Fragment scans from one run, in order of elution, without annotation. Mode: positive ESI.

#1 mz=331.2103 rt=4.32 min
**DOMINANT, above 30% of base peak** 331.209
**INTERMEDIATE, 5-30%** 255.114,329.192
**MINOR, below 5%** 164.097,225.075,227.084,227.116,243.162,256.113

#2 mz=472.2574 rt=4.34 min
**DOMINANT, above 30% of base peak** 472.257
**MINOR, below 5%** 89.060,133.086,290.212,374.884,452.257,469.247,469.741

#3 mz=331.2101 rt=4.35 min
**DOMINANT, above 30% of base peak** 331.210
**INTERMEDIATE, 5-30%** 329.194
**MINOR, below 5%** 255.111

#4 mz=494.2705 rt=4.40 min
**DOMINANT, above 30% of base peak** 494.270
**INTERMEDIATE, 5-30%** 491.162,492.297
**MINOR, below 5%** 133.086,147.034,177.113,285.128,332.221,350.231,491.261,491.762,492.162

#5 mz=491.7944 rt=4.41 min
**DOMINANT, above 30% of base peak** 489.163
**INTERMEDIATE, 5-30%** 453.188,490.169
**MINOR, below 5%** 355.038,454.186,455.180

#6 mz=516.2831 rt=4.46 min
**DOMINANT, above 30% of base peak** 516.284
**INTERMEDIATE, 5-30%** 133.091,513.272
**MINOR, below 5%** 514.269

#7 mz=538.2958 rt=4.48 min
**DOMINANT, above 30% of base peak** 538.295
**MINOR, below 5%** 89.059,133.085,135.003,144.078,535.279,535.782

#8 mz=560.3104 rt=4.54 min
**DOMINANT, above 30% of base peak** 560.308
**INTERMEDIATE, 5-30%** 387.221
**MINOR, below 5%** 133.088,135.004,199.022,389.230

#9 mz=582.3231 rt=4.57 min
**DOMINANT, above 30% of base peak** 582.322
**MINOR, below 5%** 133.083,135.003,580.304

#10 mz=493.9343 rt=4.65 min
**DOMINANT, above 30% of base peak** 492.298
**INTERMEDIATE, 5-30%** 133.082,328.226,346.233,493.933
**MINOR, below 5%** 474.294,491.273,491.929

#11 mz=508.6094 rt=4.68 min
**DOMINANT, above 30% of base peak** 346.239,347.242,508.609
**INTERMEDIATE, 5-30%** 492.293,506.601,506.936

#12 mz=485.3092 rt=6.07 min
**DOMINANT, above 30% of base peak** 485.308
**INTERMEDIATE, 5-30%** 483.299

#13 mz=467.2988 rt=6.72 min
**DOMINANT, above 30% of base peak** 467.297
**INTERMEDIATE, 5-30%** 465.283
**MINOR, below 5%** 464.260

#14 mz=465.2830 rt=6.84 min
**DOMINANT, above 30% of base peak** 463.269,465.284
**INTERMEDIATE, 5-30%** 129.056

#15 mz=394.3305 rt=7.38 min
**DOMINANT, above 30% of base peak** 394.331
**INTERMEDIATE, 5-30%** 327.188

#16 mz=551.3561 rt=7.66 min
**DOMINANT, above 30% of base peak** 551.356
**MINOR, below 5%** 353.265

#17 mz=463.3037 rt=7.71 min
**DOMINANT, above 30% of base peak** 463.305
**INTERMEDIATE, 5-30%** 165.090,343.222,345.239,375.185,461.352

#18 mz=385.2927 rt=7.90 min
**DOMINANT, above 30% of base peak** 297.280,385.293
**INTERMEDIATE, 5-30%** 298.283,324.329,355.211
**MINOR, below 5%** 203.018,337.206,373.222

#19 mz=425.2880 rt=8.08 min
**DOMINANT, above 30% of base peak** 425.288
**INTERMEDIATE, 5-30%** 311.298,339.222,355.213

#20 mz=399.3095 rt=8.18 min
**DOMINANT, above 30% of base peak** 311.295,399.308
**INTERMEDIATE, 5-30%** 343.223
**MINOR, below 5%** 312.297,397.205

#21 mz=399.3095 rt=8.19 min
**DOMINANT, above 30% of base peak** 311.294,399.308
**INTERMEDIATE, 5-30%** 312.297,343.224

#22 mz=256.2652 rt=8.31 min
**DOMINANT, above 30% of base peak** 256.263
**INTERMEDIATE, 5-30%** 88.076
**MINOR, below 5%** 102.092,144.139,172.170

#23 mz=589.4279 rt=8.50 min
**DOMINANT, above 30% of base peak** 587.548,589.429
**INTERMEDIATE, 5-30%** 200.955

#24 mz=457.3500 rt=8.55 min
**DOMINANT, above 30% of base peak** 457.349
**INTERMEDIATE, 5-30%** 343.219,345.236
**MINOR, below 5%** 261.142

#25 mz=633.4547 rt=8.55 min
**DOMINANT, above 30% of base peak** 633.455
**INTERMEDIATE, 5-30%** 343.221,519.255
**MINOR, below 5%** 111.043,337.208,520.264

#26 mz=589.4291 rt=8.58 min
**DOMINANT, above 30% of base peak** 587.548,589.428
**INTERMEDIATE, 5-30%** 345.238,519.260
**MINOR, below 5%** 343.219,587.423

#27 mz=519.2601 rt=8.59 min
**DOMINANT, above 30% of base peak** 519.262
**INTERMEDIATE, 5-30%** 343.222,345.241,363.172
**MINOR, below 5%** 317.200,346.237,516.362,517.340

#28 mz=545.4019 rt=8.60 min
**DOMINANT, above 30% of base peak** 545.402
**INTERMEDIATE, 5-30%** 187.131,311.294
**MINOR, below 5%** 182.088,312.296,345.237,485.256,543.479

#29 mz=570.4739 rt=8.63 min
**DOMINANT, above 30% of base peak** 215.128,311.296,570.473
**INTERMEDIATE, 5-30%** 125.097,216.132,312.300
**MINOR, below 5%** 313.305

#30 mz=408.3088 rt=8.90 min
**DOMINANT, above 30% of base peak** 250.178
**INTERMEDIATE, 5-30%** 81.020,94.027,136.072,150.088,164.103,178.121,179.125,192.138,206.151,221.173,248.159,251.179,266.172

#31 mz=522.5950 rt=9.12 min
**DOMINANT, above 30% of base peak** 522.599
**MINOR, below 5%** 161.097,162.906,184.886,381.303

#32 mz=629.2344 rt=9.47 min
**DOMINANT, above 30% of base peak** 331.103,343.102
**INTERMEDIATE, 5-30%** 184.889,332.106,629.242
**MINOR, below 5%** 299.115,344.119,627.459

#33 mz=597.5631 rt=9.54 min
**DOMINANT, above 30% of base peak** 597.564
**INTERMEDIATE, 5-30%** 123.043,181.085,197.082,267.116,579.556
**MINOR, below 5%** 77.005,165.054,223.087,312.322,345.282,580.561,595.343,595.392

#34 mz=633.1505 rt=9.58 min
**DOMINANT, above 30% of base peak** 633.149
**MINOR, below 5%** 73.046,184.889,223.062,225.046,283.052,285.010,311.296,343.019,355.068,356.073,357.069,358.068,631.448

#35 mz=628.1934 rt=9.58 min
**DOMINANT, above 30% of base peak** 223.064,285.009,299.065,355.070
**INTERMEDIATE, 5-30%** 225.041,267.000,281.052,286.009,300.065,331.102,356.071,357.064,359.027,371.096

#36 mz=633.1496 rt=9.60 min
**DOMINANT, above 30% of base peak** 633.148
**INTERMEDIATE, 5-30%** 331.104,357.068
**MINOR, below 5%** 184.888,216.919,223.062,283.052,285.009,332.102,343.111,355.070,356.076

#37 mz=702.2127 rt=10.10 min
**DOMINANT, above 30% of base peak** 223.062,285.006,355.073,356.070,359.029
**INTERMEDIATE, 5-30%** 266.997,281.050,297.084,299.066,341.019,357.069,360.027,371.101,429.086

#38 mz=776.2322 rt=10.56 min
**DOMINANT, above 30% of base peak** 223.064,299.062,355.072,356.070,359.028,371.102,429.088
**INTERMEDIATE, 5-30%** 224.066,281.049,285.012,297.083,341.018,357.066,372.102

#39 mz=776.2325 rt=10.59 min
**DOMINANT, above 30% of base peak** 223.066,299.061,355.070,356.073,359.029,371.098
**INTERMEDIATE, 5-30%** 149.045,281.051,285.007,286.013,297.085,341.019,357.069,429.087

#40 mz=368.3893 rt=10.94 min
**DOMINANT, above 30% of base peak** 368.390
**INTERMEDIATE, 5-30%** 123.043
**MINOR, below 5%** 236.094,284.293

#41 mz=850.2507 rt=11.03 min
**DOMINANT, above 30% of base peak** 355.070,356.072,371.103
**INTERMEDIATE, 5-30%** 223.064,281.052,285.013,299.062,341.020,357.068,359.029,372.105,429.086,430.092,445.120

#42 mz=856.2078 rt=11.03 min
**DOMINANT, above 30% of base peak** 856.208
**INTERMEDIATE, 5-30%** 190.898,224.062,355.070,356.071,357.071,361.030,431.088
**MINOR, below 5%** 225.064,299.062,358.068,359.029,360.027,372.102

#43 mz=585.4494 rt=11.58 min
**DOMINANT, above 30% of base peak** 585.452
**INTERMEDIATE, 5-30%** 123.040,181.083,197.079,205.047,216.922,237.110,267.117,529.378,582.374,582.909,583.303,583.376
**MINOR, below 5%** 191.026

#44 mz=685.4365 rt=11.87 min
**DOMINANT, above 30% of base peak** 685.436
**MINOR, below 5%** 685.295

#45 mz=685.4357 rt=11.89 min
**DOMINANT, above 30% of base peak** 685.436

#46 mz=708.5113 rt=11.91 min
**DOMINANT, above 30% of base peak** 495.267,496.269,551.331,607.393,608.396,663.453,664.460
**INTERMEDIATE, 5-30%** 439.207,552.336,665.458,666.472
**MINOR, below 5%** 123.042,553.327,609.396

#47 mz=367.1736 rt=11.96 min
**DOMINANT, above 30% of base peak** 80.948,121.062,184.891,209.079,237.111,311.136,365.162,365.194,367.170

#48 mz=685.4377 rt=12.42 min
**DOMINANT, above 30% of base peak** 685.435
**INTERMEDIATE, 5-30%** 132.990,158.965,162.997,193.084,216.925,226.955,323.142,683.448
**MINOR, below 5%** 123.045,179.070,222.114,249.112,339.140

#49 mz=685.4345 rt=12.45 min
**DOMINANT, above 30% of base peak** 685.436
**INTERMEDIATE, 5-30%** 80.949,90.977,123.040,158.963,181.085,209.077,216.924,226.951,683.426
**MINOR, below 5%** 197.078,223.093,683.662

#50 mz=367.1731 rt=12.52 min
**DOMINANT, above 30% of base peak** 83.011,90.979,121.061,179.073,193.083,209.079,221.114,237.108,307.150,365.152,367.177

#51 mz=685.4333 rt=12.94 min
**DOMINANT, above 30% of base peak** 685.435
**INTERMEDIATE, 5-30%** 107.967,123.042,158.967,205.044,209.083,226.951,329.155,683.426
**MINOR, below 5%** 132.988,137.059,255.123

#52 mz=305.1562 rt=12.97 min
**DOMINANT, above 30% of base peak** 305.158
**INTERMEDIATE, 5-30%** 212.238,303.142

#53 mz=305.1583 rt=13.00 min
**DOMINANT, above 30% of base peak** 305.157
**INTERMEDIATE, 5-30%** 212.236,303.139
**MINOR, below 5%** 80.950,91.056,167.992

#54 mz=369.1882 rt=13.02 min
**DOMINANT, above 30% of base peak** 123.045,162.997,163.073,173.052,175.035,181.089,184.889,209.079,237.110,283.267,299.190,309.155,367.208,369.188

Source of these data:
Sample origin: Homo sapiens
Acquired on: maXis
Preparation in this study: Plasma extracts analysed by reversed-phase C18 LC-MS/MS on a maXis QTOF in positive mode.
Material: blood plasma
Method: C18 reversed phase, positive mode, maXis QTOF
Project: ONR - Human-Plasma - QTOF
Keywords: human, plasma
Accession: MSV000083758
